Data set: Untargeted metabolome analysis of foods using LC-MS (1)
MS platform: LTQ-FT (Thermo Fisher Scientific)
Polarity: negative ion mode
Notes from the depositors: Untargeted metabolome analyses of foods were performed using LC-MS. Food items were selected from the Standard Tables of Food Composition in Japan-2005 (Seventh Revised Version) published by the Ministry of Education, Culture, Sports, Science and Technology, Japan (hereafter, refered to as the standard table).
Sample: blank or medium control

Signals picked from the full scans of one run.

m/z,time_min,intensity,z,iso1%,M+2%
613.838,78.63,1.2e3,-,-,-
1166.991,78.63,5.7e2,-,-,-
422.798,78.63,5.3e2,-,-,-
325.184,78.63,5.1e2,-,-,-
329.233,78.68,8.4e2,-,-,-
519.966,78.68,7.2e2,-,-,-
390.240,78.73,8.8e2,-,-,-
1109.412,78.73,8.6e2,-,-,-
450.790,78.73,7.6e2,-,-,-
394.633,78.73,5.9e2,-,-,-
341.215,78.73,5.1e2,-,-,-
1266.988,78.73,5.0e2,-,-,-
285.207,78.77,1.0e3,-,-,-
620.180,78.77,7.9e2,-,-,-
395.239,78.77,6.4e2,-,-,-
315.254,78.77,5.7e2,-,-,-
560.170,78.77,5.6e2,-,-,-
492.126,78.82,1.0e3,-,-,-
424.979,78.82,9.8e2,-,-,-
451.073,78.82,6.7e2,-,-,-
613.850,78.87,1.5e3,-,-,-
311.223,78.87,1.3e3,-,-,-
325.220,78.87,8.1e2,-,-,-
502.245,78.87,7.6e2,-,-,-
431.241,78.87,5.7e2,-,-,-
565.613,78.92,7.9e2,-,-,-
327.217,78.92,7.6e2,-,-,-
299.205,78.96,1.6e3,-,-,-
339.200,78.96,7.8e2,-,-,-
655.148,79.01,1.9e3,-,-,-
670.713,79.01,6.6e2,-,-,-
596.110,79.01,6.1e2,-,-,-
521.222,79.01,5.2e2,-,-,-
552.485,79.06,9.6e2,-,-,-
638.067,79.06,8.2e2,-,-,-
355.231,79.06,7.6e2,-,-,-
315.254,79.06,6.4e2,-,-,-
490.129,79.06,5.1e2,-,-,-
564.281,79.10,8.2e2,-,-,-
516.727,79.10,7.2e2,-,-,-
786.444,79.10,7.2e2,-,-,-
309.207,79.10,6.6e2,-,-,-
340.240,79.10,6.5e2,-,-,-
445.221,79.10,6.4e2,-,-,-
527.074,79.10,6.0e2,-,-,-
425.213,79.10,5.5e2,-,-,-
854.487,79.10,4.7e2,-,-,-
552.462,79.15,1.2e3,-,-,-
1348.941,79.15,1.2e3,-,-,-
453.271,79.15,1.1e3,-,-,-
443.224,79.19,1.9e3,-,-,-
373.241,79.19,1.6e3,-,-,-
229.180,79.19,7.6e2,-,-,-
341.215,79.19,6.6e2,-,-,-
397.255,79.19,6.3e2,-,-,-
295.228,79.19,6.3e2,-,-,-
421.226,79.24,5.0e2,-,-,-
299.259,79.29,1.1e3,-,-,-
331.249,79.29,1.0e3,-,-,-
477.210,79.29,4.9e2,-,-,-
359.262,79.34,1.7e3,-,-,-
331.231,79.34,1.0e3,-,-,-
327.218,79.34,9.8e2,-,-,-
393.268,79.34,9.7e2,-,-,-
335.205,79.34,4.7e2,-,-,-
358.250,79.38,9.9e2,-,-,-
394.613,79.38,8.0e2,-,-,-
241.181,79.38,7.1e2,-,-,-
520.971,79.38,5.0e2,-,-,-
329.233,79.43,9.2e2,-,-,-
920.776,79.43,5.5e2,-,-,-
269.176,79.43,5.0e2,-,-,-
313.238,79.48,1.3e3,-,-,-
1266.987,79.48,5.2e2,-,-,-
303.200,79.48,4.6e2,-,-,-
690.570,79.53,1.2e3,-,-,-
405.268,79.58,1.4e3,-,-,-
255.197,79.58,1.1e3,-,-,-
303.218,79.58,8.2e2,-,-,-
670.712,79.58,6.7e2,-,-,-
395.239,79.58,5.3e2,-,-,-
484.127,79.62,7.4e2,-,-,-
570.198,79.62,7.4e2,-,-,-
422.302,79.62,5.3e2,-,-,-
613.853,79.67,1.5e3,-,-,-
285.032,79.67,1.1e3,-,-,-
424.978,79.67,1.0e3,-,-,-
394.624,79.67,1.0e3,-,-,-
1381.129,79.67,1.0e3,-,-,-
520.091,79.67,8.0e2,-,-,-
747.870,79.67,6.1e2,-,-,-
565.614,79.67,6.1e2,-,-,-
311.169,79.67,5.1e2,-,-,-
285.032,79.71,1.6e3,-,-,-
347.244,79.71,7.5e2,-,-,-
1348.940,79.76,1.2e3,-,-,-
536.099,79.76,7.0e2,-,-,-
460.379,79.76,5.8e2,-,-,-
341.252,79.81,1.0e3,-,-,-
340.239,79.81,6.4e2,-,-,-
345.228,79.81,6.3e2,-,-,-
431.241,79.81,6.1e2,-,-,-
520.971,79.81,5.6e2,-,-,-
502.233,79.86,8.7e2,-,-,-
343.231,79.86,8.6e2,-,-,-
435.242,79.95,1.2e3,-,-,-
439.218,79.95,6.8e2,-,-,-
417.232,79.95,5.9e2,-,-,-
425.240,79.95,5.7e2,-,-,-
613.844,80.00,1.3e3,-,-,-
325.184,80.00,5.8e2,-,-,-
395.453,80.00,5.5e2,-,-,-
424.971,80.05,6.9e2,-,-,-
394.616,80.05,6.7e2,-,-,-
397.254,80.05,6.1e2,-,-,-
389.236,80.10,2.1e3,-,-,-
1282.972,80.10,5.9e2,-,-,-
489.205,80.10,5.8e2,-,-,-
309.208,80.10,5.3e2,-,-,-
285.028,80.14,4.7e2,-,-,-
421.226,80.14,4.7e2,-,-,-
439.219,80.19,8.8e2,-,-,-
325.220,80.19,8.6e2,-,-,-
394.611,80.19,6.9e2,-,-,-
842.117,80.19,6.7e2,-,-,-
407.265,80.24,1.4e3,-,-,-
271.228,80.29,1.4e3,-,-,-
407.283,80.29,1.3e3,-,-,-
381.980,80.29,8.3e2,-,-,-
243.196,80.29,5.7e2,-,-,-
444.973,80.34,2.0e3,-,-,-
613.814,80.34,1.3e3,-,-,-
552.436,80.34,9.1e2,-,-,-
424.954,80.34,8.8e2,-,-,-
315.254,80.34,6.6e2,-,-,-
285.207,80.38,1.1e3,-,-,-
361.278,80.38,5.0e2,-,-,-
273.207,80.38,4.7e2,-,-,-
613.827,80.43,1.7e3,-,-,-
331.249,80.43,1.5e3,-,-,-
690.555,80.43,1.3e3,-,-,-
1348.941,80.43,1.2e3,-,-,-
552.449,80.43,1.1e3,-,-,-
297.243,80.43,1.0e3,-,-,-
394.602,80.43,1.0e3,-,-,-
920.726,80.43,7.8e2,-,-,-
354.218,80.43,6.1e2,-,-,-
460.371,80.43,6.0e2,-,-,-
453.271,80.48,1.4e3,-,-,-
359.262,80.48,1.3e3,-,-,-
1381.061,80.53,7.3e2,-,-,-
309.207,80.53,5.6e2,-,-,-
390.239,80.53,5.4e2,-,-,-
241.181,80.62,8.6e2,-,-,-
311.223,80.67,1.4e3,-,-,-
475.214,80.67,1.1e3,-,-,-
431.241,80.67,7.3e2,-,-,-
299.223,80.67,6.9e2,-,-,-
385.205,80.67,6.4e2,-,-,-
450.226,80.72,9.7e2,-,-,-
255.196,80.72,9.4e2,-,-,-
449.382,80.72,7.5e2,-,-,-
560.169,80.72,5.7e2,-,-,-
784.448,80.77,1.8e3,1,66,57
492.127,80.77,1.3e3,-,-,-
343.267,80.77,1.1e3,-,-,-
359.262,80.77,1.0e3,-,-,-
844.459,80.77,9.5e2,-,-,-
519.965,80.77,8.7e2,-,-,-
449.944,80.77,8.2e2,-,-,-
830.416,80.77,7.2e2,-,-,-
517.472,80.77,7.0e2,-,-,-
517.596,80.77,6.5e2,-,-,-
417.232,80.77,5.2e2,-,-,-
552.138,80.81,1.6e3,-,-,-
518.093,80.81,1.3e3,-,-,-
343.231,80.81,1.1e3,-,-,-
963.544,80.81,1.0e3,-,-,-
564.281,80.81,8.8e2,-,-,-
620.181,80.81,6.8e2,-,-,-
335.205,80.81,6.4e2,-,-,-
747.871,80.81,6.2e2,-,-,-
299.259,80.86,1.4e3,-,-,-
451.073,80.86,1.1e3,-,-,-
789.198,80.86,1.1e3,-,-,-
127.332,80.86,5.4e2,-,-,-
331.231,80.90,1.1e3,-,-,-
394.622,80.90,9.0e2,-,-,-
327.217,80.90,7.5e2,-,-,-
460.387,80.90,7.2e2,-,-,-
1365.976,80.95,8.1e2,-,-,-
394.611,80.95,7.8e2,-,-,-
345.228,80.95,7.5e2,-,-,-
340.239,80.95,5.9e2,-,-,-
329.233,81.00,8.4e2,-,-,-
397.255,81.00,7.4e2,-,-,-
457.203,81.00,6.3e2,-,-,-
229.181,81.04,1.0e3,-,-,-
445.221,81.04,7.9e2,-,-,-
295.228,81.04,6.8e2,-,-,-
